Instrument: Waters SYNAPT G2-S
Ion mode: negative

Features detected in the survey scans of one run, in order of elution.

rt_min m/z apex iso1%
13.99 407.846 4.5e2 -
13.99 307.889 4.4e2 -
13.99 433.874 3.6e2 -
13.99 335.890 3.6e2 -
13.99 631.713 3.1e2 -
13.99 285.910 1.8e2 -
13.99 595.801 1.6e2 -
13.99 663.789 1.4e2 -
14.05 422.819 3.2e2 -
14.05 550.801 2.9e2 -
14.05 490.809 2.5e2 -
14.05 408.847 2.2e2 -
14.05 469.817 1.5e2 -
14.05 309.868 1.4e2 -
14.05 292.832 1.4e2 -
14.13 167.918 1.1e3 -
14.13 425.817 4.1e2 -
14.13 506.770 1.9e2 -
14.13 226.966 1.2e2 -
14.19 611.808 1.6e2 -
14.24 443.833 3.2e2 -
14.24 149.928 2.4e2 -
14.24 399.853 1.8e2 -
14.24 240.914 1.7e2 -
14.32 439.887 4.0e2 -
14.32 307.892 3.4e2 -
14.32 210.950 1.5e2 -
14.38 377.854 1.8e2 -
14.38 449.825 1.2e2 -
14.46 241.884 4.4e2 -
14.46 240.902 3.8e2 -
14.46 308.099 1.8e2 -
14.51 158.894 1.6e2 -
14.51 330.873 1.4e2 -
14.51 563.833 1.1e2 -
14.59 321.860 1.5e2 -
14.59 560.795 1.4e2 -
14.65 399.848 1.2e2 -
